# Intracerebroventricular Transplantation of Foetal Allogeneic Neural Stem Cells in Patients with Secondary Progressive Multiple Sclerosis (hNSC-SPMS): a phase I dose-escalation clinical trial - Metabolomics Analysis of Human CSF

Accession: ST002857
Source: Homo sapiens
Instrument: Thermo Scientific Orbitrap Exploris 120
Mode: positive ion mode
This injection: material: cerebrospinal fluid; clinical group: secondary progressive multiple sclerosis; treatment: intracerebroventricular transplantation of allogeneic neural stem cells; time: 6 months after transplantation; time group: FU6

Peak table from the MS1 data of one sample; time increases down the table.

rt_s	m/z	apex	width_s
231	152.047	1.4e5	3
231	554.176	7.4e5	44
231	181.996	4.7e5	3
231	213.946	4.0e5	4
231	150.996	3.7e5	4
231	129.979	2.6e5	6
231	117.024	2.3e5	4
231	113.519	1.8e5	1
231	90.510	1.4e5	5
231	140.991	1.2e5	1
232	125.530	4.0e5	6
232	127.972	2.1e5	4
232	127.979	1.5e5	6
232	631.193	1.3e5	3
232	259.029	2.9e5	5
232	296.538	2.7e5	5
232	193.504	2.3e5	4
232	197.001	1.8e5	2
232	178.991	6.2e5	6
232	173.030	5.8e5	10
232	125.964	2.6e5	6
232	247.468	2.1e5	7
232	117.026	1.8e5	7
232	611.169	1.6e5	11
232	327.253	1.6e5	6
232	114.022	1.6e5	5
232	369.352	1.2e5	2
233	119.029	3.8e5	3
233	166.991	2.4e5	5
233	193.989	2.2e5	6
233	522.137	1.4e5	8
233	300.555	1.3e5	4
233	158.096	1.1e5	2
233	83.038	1.0e5	1
233	203.081	2.0e5	2
233	261.465	1.2e5	1
233	138.480	3.5e5	6
233	133.975	9.1e4	3
233	281.247	1.4e5	5
233	285.243	1.3e5	3
234	318.887	3.6e5	3
234	955.120	3.5e5	2
234	890.380	2.5e5	3
234	835.045	2.3e5	4
234	114.519	1.8e5	2
234	669.175	1.0e5	3
234	78.500	9.7e4	2
234	835.919	3.2e5	1
234	891.312	2.6e5	3
234	326.881	1.1e5	2
234	180.951	9.7e4	2
234	174.953	4.5e5	4
234	836.045	3.7e5	2
234	834.982	3.4e5	2
234	834.920	2.1e5	4
234	835.731	2.0e5	2
234	835.107	1.5e5	4
234	174.957	9.2e4	2
234	891.579	4.2e5	2
234	890.446	3.5e5	2
234	955.192	3.1e5	5
234	954.050	2.7e5	2
234	786.689	1.8e5	4
234	131.930	1.6e5	4
234	891.914	1.5e5	5
234	190.071	9.4e4	21
235	891.779	2.8e5	4
235	891.512	2.8e5	4
235	835.856	2.3e5	7
235	954.977	1.7e5	2
235	955.263	3.7e5	3
235	836.172	2.4e5	5
235	785.864	1.8e5	3
235	953.834	1.4e5	4
235	836.294	9.2e4	3
235	955.050	3.1e5	3
235	119.029	1.7e5	2
235	834.668	1.4e5	2
235	165.994	1.2e5	4
235	131.023	1.1e5	5
235	158.096	1.0e5	3
235	103.010	6.7e4	3
235	891.714	2.3e5	5
236	955.407	3.7e5	2
236	891.445	2.7e5	3
236	954.335	1.6e5	5
236	891.379	3.0e5	3
236	282.910	2.6e5	6
236	953.762	1.4e5	2
236	891.647	3.6e5	4
236	890.580	2.8e5	2
236	954.122	2.2e5	2
236	890.513	1.6e5	4
237	835.982	3.7e5	2
237	834.856	3.7e5	2
237	836.105	2.1e5	5
237	836.231	1.2e5	4
237	610.185	1.0e5	6
237	741.196	1.0e5	5
237	649.125	9.9e4	5
237	241.884	9.7e4	3
237	707.170	7.7e4	5
237	174.957	6.0e4	3
237	119.029	1.5e5	4
237	834.731	1.3e5	2
237	94.547	9.7e4	4
237	91.028	9.6e4	10
237	104.008	8.6e4	5
237	224.992	6.4e4	2
237	953.907	1.9e5	3
237	955.544	7.6e4	2
237	890.446	2.8e5	2
237	891.847	2.1e5	2
237	953.978	1.9e5	5
237	835.794	1.7e5	7
237	411.094	8.5e4	6
237	354.932	7.9e4	6
238	890.312	2.1e5	2
238	575.106	1.3e5	9
238	133.975	7.1e4	10
238	786.747	3.1e5	4
238	786.807	1.1e5	4
238	110.542	1.1e5	3
238	834.796	1.5e5	3
238	954.977	1.3e5	3
238	539.147	7.6e4	6
238	631.193	5.8e4	24
238	140.068	1.7e5	20
238	834.669	8.1e4	2
238	271.917	6.7e4	5
239	84.081	8.4e4	7
239	786.866	1.3e5	2
239	890.579	1.2e5	1
239	835.045	1.1e5	2
239	78.999	6.0e4	1
239	248.148	5.7e4	2
239	785.749	1.3e5	1
239	954.906	1.2e5	3
239	954.049	9.4e4	2
239	98.016	8.2e4	5
239	557.174	7.0e4	9
240	834.983	1.8e5	1
240	164.981	6.4e4	2
240	890.714	4.6e4	2
240	93.004	2.6e5	14
240	199.029	1.3e5	20
240	955.547	8.2e4	2
240	836.233	8.3e4	4
241	742.204	1.1e5	4
241	158.165	5.4e4	3
241	112.520	2.3e5	7
241	838.851	7.1e4	3
241	891.914	7.0e4	3
241	221.035	6.6e4	12
241	537.167	5.0e4	6
241	703.215	7.2e4	15
241	536.166	8.7e4	14
241	891.846	8.1e4	1
241	147.970	6.4e4	10
241	142.962	6.0e4	5
241	130.958	5.0e4	2
241	636.149	4.4e4	1
242	129.979	5.6e4	8
242	156.042	4.7e4	2
242	891.646	1.1e5	3
242	94.004	1.2e5	9
242	836.043	1.1e5	3
242	140.962	4.5e4	2
243	171.034	4.7e4	7
243	92.504	6.1e4	3
243	333.047	6.1e4	5
243	467.125	5.0e4	7
243	256.235	4.3e4	2
243	80.050	4.1e4	3
243	224.992	4.1e4	4
243	119.029	7.8e4	3
243	89.011	4.1e4	1
244	110.009	5.3e4	9
244	166.991	4.3e4	4
244	101.012	4.2e4	7
244	145.035	2.8e5	31
244	247.943	5.5e4	4
244	104.031	4.3e4	2
244	612.169	4.2e4	35
244	299.913	4.1e4	11
244	196.994	4.8e4	5
245	76.039	4.4e4	1
245	189.980	8.2e4	13
246	298.086	4.1e4	7
246	173.989	7.4e4	17
247	102.010	1.4e5	15
247	201.984	5.0e4	15
248	115.964	2.7e5	19
248	276.897	6.5e4	14
248	217.998	4.7e4	18
248	523.098	4.4e4	7
248	200.991	4.4e4	5
249	90.009	3.4e5	11
249	197.992	5.6e4	19
249	685.187	4.1e4	4
249	227.983	8.1e4	24
250	199.988	7.1e5	36
250	131.930	4.5e4	16
250	170.118	4.3e4	46
251	172.996	4.1e4	3
253	83.039	4.0e4	4
256	112.520	9.0e4	2
256	112.021	4.1e4	4
257	99.014	4.6e5	18
258	183.988	5.2e4	6
259	112.520	8.2e4	4
259	155.993	4.5e4	4
259	114.017	4.4e4	4
262	112.520	8.0e4	7
262	583.208	4.0e4	53
265	116.962	5.8e4	31
267	187.959	4.1e4	2
267	90.009	2.1e5	15
267	101.012	5.0e4	16
267	88.023	4.0e4	10
268	102.509	5.6e4	3
269	112.520	5.5e4	4
271	270.910	5.6e4	7
272	266.884	9.8e4	11
273	99.014	3.3e5	3
275	110.522	1.1e5	2
276	99.014	2.8e5	2
277	252.886	4.1e4	21
278	110.522	1.2e5	2
279	99.014	3.1e5	3
279	187.959	4.2e4	8
281	90.008	1.4e5	4
282	90.008	1.0e5	1
282	110.522	9.8e4	5
282	112.520	4.7e4	5
283	90.008	1.1e5	2
284	99.014	2.4e5	2
284	110.522	8.2e4	2
286	90.008	1.3e5	5
287	187.959	4.3e4	3
288	110.522	7.9e4	4
289	99.014	2.3e5	1
291	99.014	2.5e5	2
291	71.029	4.9e4	16
292	110.522	8.0e4	4
292	90.008	1.1e5	2
294	99.014	2.6e5	3
295	90.008	1.1e5	2
295	110.522	7.0e4	4
